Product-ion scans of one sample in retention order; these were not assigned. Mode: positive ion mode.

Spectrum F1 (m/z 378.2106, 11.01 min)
161.0934 8
227.2016 15
258.8618 9
314.8586 11
335.1698 34
337.1869 17
353.1735 21
355.1923 100
356.1984 27
357.1943 11

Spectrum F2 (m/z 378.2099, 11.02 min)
155.0154 7
210.0305 8
255.0786 6
332.8658 8
335.1665 44
337.1898 15
353.1788 14
355.1923 100
356.1996 26
375.2471 8

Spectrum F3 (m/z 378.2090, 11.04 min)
127.9918 12
141.0011 20
171.9932 11
333.1658 14
335.1668 50
336.1623 15
337.1916 27
353.1888 12
355.1904 100
356.1945 12

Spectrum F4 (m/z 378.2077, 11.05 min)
164.9995 14
227.2029 13
283.1048 11
333.1476 11
335.1675 52
337.1713 15
351.1638 16
353.1889 16
355.1930 100
356.1953 21

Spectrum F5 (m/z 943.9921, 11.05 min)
99.0780 14
180.9310 20
469.1352 19
545.9603 13
701.8600 16
789.6174 15
818.8832 18
850.3931 14
901.0399 14
944.0004 100

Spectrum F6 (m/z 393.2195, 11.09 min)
149.0234 34
160.9894 36
327.1595 35
328.1671 34
330.1763 37
333.1544 29
345.1914 67
347.1887 100
365.2030 67
370.2048 31

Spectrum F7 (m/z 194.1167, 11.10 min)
107.0474 13
135.0422 61
154.0864 16
156.9806 8
194.1190 100

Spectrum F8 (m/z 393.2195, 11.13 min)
149.0229 78
151.9905 42
203.0323 45
325.1396 96
329.1692 91
342.6805 41
346.8776 41
347.1822 100
348.1926 58
365.1978 69

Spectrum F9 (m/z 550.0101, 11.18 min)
115.9604 31
133.9707 100
246.9253 28
302.7902 19
466.5482 19
474.8959 22
525.9974 20
526.9969 54
527.4929 20
528.0037 30

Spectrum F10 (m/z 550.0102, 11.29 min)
115.9598 49
131.9722 26
133.9704 100
151.9789 58
212.9126 26
222.0126 27
247.9310 35
271.0803 25
287.9188 27
526.9901 28

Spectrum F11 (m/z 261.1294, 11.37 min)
80.0613 8
120.0321 18
162.9701 6
175.9867 8
204.9438 8
215.1658 7
219.0030 7
232.9356 8
237.9496 15
261.1286 100

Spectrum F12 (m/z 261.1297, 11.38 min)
138.9825 8
162.0503 14
214.9342 5
232.0818 9
236.9370 8
257.1104 11
261.1309 100

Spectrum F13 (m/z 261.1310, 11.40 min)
117.9964 7
152.9664 10
164.9840 7
166.9799 13
172.9917 5
178.9480 6
207.0224 8
212.9538 8
238.8929 8
261.1319 100

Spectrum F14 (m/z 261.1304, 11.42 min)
180.9256 9
245.9536 5
257.7752 9
261.1292 100

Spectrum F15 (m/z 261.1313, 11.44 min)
126.0776 10
159.9664 11
164.2046 19
204.9450 7
207.8535 12
209.1975 4
209.9430 7
227.8836 13
257.9245 9
261.1290 100

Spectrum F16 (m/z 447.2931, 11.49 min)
109.1007 7
148.1154 7
155.0106 7
175.1398 6
223.1755 7
304.9021 8
318.0769 9
414.2723 7
445.2802 13
447.2930 100

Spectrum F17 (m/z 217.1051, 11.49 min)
89.0601 11
115.9575 7
123.0526 8
144.9913 9
147.9827 10
169.0275 10
169.9454 8
174.1834 9
205.0669 11
217.1062 100

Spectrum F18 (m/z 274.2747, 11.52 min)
88.0772 9
116.9641 9
116.9865 7
188.1081 8
203.0649 13
245.9684 9
256.2561 8
257.2746 9
268.9089 11
274.2707 100

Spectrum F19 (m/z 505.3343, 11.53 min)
80.9483 6
81.0700 7
128.9481 6
134.0091 6
199.9288 5
358.8439 6
467.8950 8
503.2893 6
503.3261 16
505.3333 100

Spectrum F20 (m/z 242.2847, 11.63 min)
91.0559 13
93.0685 10
95.0840 10
129.0879 7
156.9870 15
177.9608 11
177.9836 9
179.1474 9
240.1883 9
242.2850 100

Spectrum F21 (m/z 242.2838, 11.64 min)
91.0517 7
163.1501 10
168.1864 8
176.9602 15
181.1218 11
184.2075 11
191.9688 9
213.1185 4
242.2864 100

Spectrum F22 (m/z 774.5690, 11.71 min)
86.0603 23
134.1147 15
303.2715 18
309.2772 23
313.2741 82
364.3232 48
365.3232 17
454.2921 45
455.2947 22
774.5598 100

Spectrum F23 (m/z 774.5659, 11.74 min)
175.1370 15
204.0874 15
264.2633 14
282.2776 16
313.2716 27
314.2763 18
364.3224 71
366.3342 12
454.2909 100
774.5593 38

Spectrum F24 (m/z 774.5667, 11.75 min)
86.0575 26
117.0841 23
175.1355 35
309.2798 24
313.2711 81
364.3174 59
383.3353 19
454.2903 100
496.3005 43
774.5634 93

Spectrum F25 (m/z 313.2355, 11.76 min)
107.0798 8
109.1020 12
112.1268 12
121.1005 18
137.1339 15
157.0998 11
210.0978 16
284.1865 11
300.0792 12
313.2373 100

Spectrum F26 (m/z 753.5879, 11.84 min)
159.1206 2
198.1513 2
255.2073 4
255.2292 2
309.2767 3
311.2859 2
578.5181 4
736.5767 2
751.4859 15
753.5855 100

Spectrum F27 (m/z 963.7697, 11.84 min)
283.2641 94
284.2672 21
285.2635 1
311.2949 100
312.2977 23
313.3068 2
327.2830 3
355.3138 3
443.3736 2
959.6561 2

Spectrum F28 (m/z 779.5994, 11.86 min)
95.0829 4
184.0742 6
314.2818 4
365.3256 4
454.2912 5
455.2947 4
496.3228 5
524.4956 4
776.5764 9
779.6017 100

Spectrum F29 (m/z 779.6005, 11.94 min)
124.0696 2
255.2341 2
313.2750 2
366.3363 4
440.8913 2
479.3157 3
523.4830 2
693.9916 3
777.5296 2
779.6028 100

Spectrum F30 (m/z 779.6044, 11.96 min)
115.0766 2
184.0708 4
256.2372 2
310.2822 2
314.2805 3
331.8680 2
776.5791 3
776.6494 3
777.6052 3
779.6030 100

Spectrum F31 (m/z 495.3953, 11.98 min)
98.9829 100
100.9856 4
111.1187 4
116.9952 18
118.9979 4
167.0754 4
267.1755 12
353.3031 5
354.3185 6
435.3551 4

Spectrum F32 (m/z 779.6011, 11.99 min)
147.1162 2
165.0937 2
175.1286 3
184.0747 4
256.2386 4
312.2980 2
381.3649 3
551.3978 2
776.5823 2
779.6024 100

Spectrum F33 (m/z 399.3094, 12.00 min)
199.0674 12
223.9818 7
226.9296 7
272.1320 8
338.3427 9
382.3802 10
389.2579 9
397.2220 9
397.2767 9
399.3111 100

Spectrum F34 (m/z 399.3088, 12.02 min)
123.1135 8
159.1068 10
184.1285 8
188.9272 12
233.2323 8
323.3148 11
352.8365 8
390.2660 8
397.3139 16
399.3104 100

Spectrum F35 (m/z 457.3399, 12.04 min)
165.0897 12
168.1106 8
191.1756 9
193.1062 9
285.2940 8
310.2782 11
323.7598 8
339.1444 11
433.7260 9
457.3411 100

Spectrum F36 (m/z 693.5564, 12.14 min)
81.0298 10
326.2989 21
534.5187 9
535.5327 14
552.5339 100
553.5381 25
554.5341 9
679.5799 7
691.4733 17
691.5958 15

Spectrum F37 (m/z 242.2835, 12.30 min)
95.0809 13
158.9791 16
161.0929 8
162.9054 9
209.8883 15
231.8866 5
242.2849 100

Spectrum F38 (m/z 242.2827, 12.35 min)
81.0732 26
129.0900 13
171.0663 10
190.8696 9
208.8802 10
214.8795 11
226.8952 8
227.8413 9
231.8951 11
242.2854 100

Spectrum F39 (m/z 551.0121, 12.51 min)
95.0080 53
133.9713 83
229.9259 26
250.9067 36
480.9842 38
526.9904 47
528.0029 26
528.0204 29
536.9954 100
545.9618 28

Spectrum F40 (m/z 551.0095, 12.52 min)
115.9610 80
117.9589 38
118.9429 31
133.9722 92
151.9805 32
247.9259 33
321.9211 30
486.0981 27
527.9873 49
536.9992 100

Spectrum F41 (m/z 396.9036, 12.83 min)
226.8962 17
228.8872 50
241.0609 17
254.8860 27
256.8840 100
348.8716 21
349.8763 17
350.8705 83
351.8700 33
356.1992 18

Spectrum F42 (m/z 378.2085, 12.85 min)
84.9592 19
178.9813 17
216.9991 18
314.8495 29
332.8299 30
335.1613 47
336.1813 20
337.1689 19
353.1786 28
355.1928 100

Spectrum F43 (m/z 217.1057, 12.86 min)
92.9003 9
109.0991 8
113.9666 18
133.9238 20
145.1009 9
151.9378 30
184.0979 18
192.8885 8
201.9297 8
217.1060 100

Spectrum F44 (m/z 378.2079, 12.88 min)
189.0043 13
315.1665 13
335.1638 22
336.1688 20
337.1812 12
353.1721 18
353.1986 22
355.1895 100
356.1976 12
357.3473 13

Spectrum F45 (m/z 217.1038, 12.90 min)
116.0605 22
123.0358 14
133.9261 38
151.9337 10
192.0128 15
205.9386 23
217.1042 100

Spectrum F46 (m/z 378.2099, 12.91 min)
151.9882 22
174.0087 22
180.8913 24
227.1937 25
313.3718 21
335.1662 75
353.1331 22
353.1892 30
355.1932 100
356.1894 50

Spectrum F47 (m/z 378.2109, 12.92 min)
165.0015 13
329.8334 8
333.1680 9
335.1651 48
337.1823 14
338.1831 8
353.1809 14
355.1931 100
356.1936 15
357.1866 10

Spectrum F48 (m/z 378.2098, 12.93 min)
164.9994 9
228.2079 15
314.8676 10
319.1533 10
332.8221 10
335.1689 49
337.1789 35
353.1868 19
355.1935 100
356.2001 20

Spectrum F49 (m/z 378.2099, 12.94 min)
140.9975 20
163.0049 14
167.0164 22
333.1560 26
335.1692 54
336.1676 27
351.1665 21
353.2017 15
355.1906 100
356.1966 18

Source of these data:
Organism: Homo sapiens
Instrument: maXis
Run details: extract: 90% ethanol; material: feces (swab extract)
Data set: AMG 500 09202016
